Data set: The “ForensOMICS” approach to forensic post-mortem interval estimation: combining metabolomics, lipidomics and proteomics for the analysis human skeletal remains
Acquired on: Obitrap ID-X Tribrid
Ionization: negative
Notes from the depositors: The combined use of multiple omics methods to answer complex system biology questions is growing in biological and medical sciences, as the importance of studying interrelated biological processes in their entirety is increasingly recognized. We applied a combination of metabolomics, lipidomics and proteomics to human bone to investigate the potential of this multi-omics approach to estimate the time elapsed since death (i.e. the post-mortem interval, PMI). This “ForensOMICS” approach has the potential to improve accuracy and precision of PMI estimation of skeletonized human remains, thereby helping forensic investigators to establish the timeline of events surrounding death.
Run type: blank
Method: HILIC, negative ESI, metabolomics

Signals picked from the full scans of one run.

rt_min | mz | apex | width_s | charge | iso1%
2.94 | 310.843 | 8.1e3 | 2 | - | -
2.94 | 485.860 | 8.0e3 | 4 | - | -
2.94 | 244.942 | 8.0e3 | 2 | - | -
2.94 | 428.871 | 7.7e3 | 6 | - | -
2.94 | 310.966 | 7.5e3 | 2 | - | -
2.94 | 495.928 | 7.5e3 | 5 | - | -
2.95 | 299.931 | 3.4e4 | 10 | - | -
2.95 | 580.906 | 8.1e3 | 4 | - | -
2.95 | 173.409 | 1.3e4 | 2 | - | -
2.95 | 275.906 | 9.9e3 | 16 | - | -
2.95 | 159.887 | 8.9e3 | 4 | - | -
2.95 | 442.868 | 7.9e3 | 5 | - | -
2.96 | 367.918 | 3.5e4 | 7 | - | -
2.96 | 190.859 | 2.8e4 | 3 | - | -
2.96 | 435.906 | 2.4e4 | 4 | - | -
2.96 | 197.852 | 9.6e3 | 3 | - | -
2.96 | 400.882 | 8.0e3 | 6 | - | -
2.96 | 431.869 | 7.4e3 | 6 | - | -
2.96 | 171.885 | 2.3e4 | 8 | - | -
2.96 | 447.862 | 7.9e3 | 6 | - | -
2.97 | 289.902 | 1.8e4 | 5 | - | -
2.97 | 503.894 | 8.0e3 | 3 | - | -
2.97 | 192.856 | 2.2e4 | 3 | - | -
2.97 | 130.992 | 9.6e3 | 3 | - | -
2.97 | 204.925 | 8.9e3 | 5 | - | -
2.97 | 366.902 | 7.8e3 | 4 | - | -
2.98 | 221.800 | 6.1e4 | 12 | - | -
2.98 | 430.871 | 9.0e3 | 4 | - | -
2.98 | 362.884 | 7.9e3 | 5 | - | -
2.98 | 282.941 | 1.9e4 | 6 | - | -
2.98 | 216.881 | 1.4e4 | 1 | - | -
2.98 | 340.899 | 1.0e4 | 6 | - | -
2.98 | 279.163 | 9.6e3 | 4 | - | -
2.99 | 350.928 | 3.7e4 | 6 | - | -
2.99 | 121.030 | 2.4e4 | 3 | - | -
2.99 | 148.970 | 2.1e4 | 7 | - | -
2.99 | 313.931 | 2.0e4 | 4 | - | -
2.99 | 413.881 | 1.1e4 | 7 | - | -
2.99 | 190.091 | 8.0e3 | 7 | - | -
2.99 | 418.916 | 2.3e4 | 5 | - | -
2.99 | 345.894 | 1.3e4 | 10 | - | -
2.99 | 408.887 | 8.1e3 | 4 | - | -
2.99 | 124.040 | 4.9e4 | 5 | - | -
2.99 | 119.947 | 2.4e4 | 21 | - | -
2.99 | 129.056 | 1.7e4 | 28 | - | -
2.99 | 278.904 | 1.2e4 | 6 | - | -
2.99 | 414.879 | 1.2e4 | 7 | - | -
2.99 | 277.906 | 1.0e4 | 5 | - | -
2.99 | 349.912 | 9.5e3 | 11 | - | -
3.00 | 411.881 | 1.2e4 | 5 | - | -
3.00 | 265.951 | 4.2e4 | 228 | - | -
3.00 | 121.030 | 2.6e4 | 9 | - | -
3.00 | 206.078 | 1.3e4 | 6 | - | -
3.00 | 486.903 | 1.1e4 | 5 | - | -
3.01 | 189.088 | 6.4e4 | 17 | - | -
3.01 | 123.902 | 4.7e4 | 2 | - | -
3.01 | 343.893 | 8.5e3 | 10 | - | -
3.02 | 401.925 | 3.4e4 | 227 | - | -
3.04 | 257.076 | 9.2e3 | 2 | - | -
3.05 | 178.840 | 8.8e3 | 7 | - | -
3.05 | 173.409 | 1.2e4 | 4 | - | -
3.07 | 396.891 | 2.8e4 | 224 | - | -
3.07 | 330.899 | 1.4e4 | 53 | - | -
3.07 | 171.874 | 1.0e4 | 55 | - | -
3.07 | 180.924 | 7.4e3 | 8 | - | -
3.08 | 346.872 | 2.7e4 | 5 | - | -
3.08 | 157.872 | 2.4e4 | 30 | - | -
3.08 | 337.906 | 1.5e4 | 5 | - | -
3.08 | 267.774 | 9.6e3 | 6 | - | -
3.08 | 114.936 | 8.8e3 | 15 | - | -
3.08 | 226.979 | 8.6e3 | 4 | - | -
3.08 | 268.779 | 8.4e3 | 6 | - | -
3.08 | 296.981 | 7.5e3 | 12 | - | -
3.08 | 252.063 | 1.1e4 | 9 | - | -
3.08 | 257.939 | 1.1e4 | 19 | - | -
3.08 | 327.254 | 9.6e3 | 11 | - | -
3.10 | 178.843 | 2.0e4 | 23 | - | -
3.11 | 136.863 | 3.0e4 | 36 | - | -
3.11 | 133.992 | 2.6e4 | 2 | - | -
3.12 | 155.874 | 4.4e4 | 58 | - | -
3.12 | 304.078 | 7.5e3 | 14 | - | -
3.13 | 199.043 | 2.5e4 | 4 | - | -
3.13 | 205.013 | 2.2e4 | 8 | - | -
3.13 | 279.163 | 1.7e4 | 1 | - | -
3.14 | 318.874 | 8.6e3 | 4 | - | -
3.15 | 533.864 | 7.5e3 | 11 | - | -
3.15 | 112.990 | 1.2e4 | 3 | - | -
3.16 | 346.027 | 7.8e3 | 19 | - | -
3.16 | 121.030 | 2.8e4 | 2 | - | -
3.17 | 218.969 | 1.5e4 | 7 | - | -
3.18 | 342.919 | 8.6e3 | 26 | - | -
3.20 | 116.929 | 2.0e4 | 27 | - | -
3.21 | 121.030 | 2.6e4 | 7 | - | -
3.21 | 123.902 | 5.3e4 | 5 | - | -
3.21 | 178.840 | 9.4e3 | 2 | - | -
3.21 | 469.365 | 8.0e3 | 5 | - | -
3.21 | 456.344 | 7.5e3 | 14 | - | -
3.22 | 268.049 | 8.3e3 | 5 | - | -
3.24 | 123.902 | 4.8e4 | 4 | - | -
3.24 | 112.989 | 1.5e4 | 5 | - | -
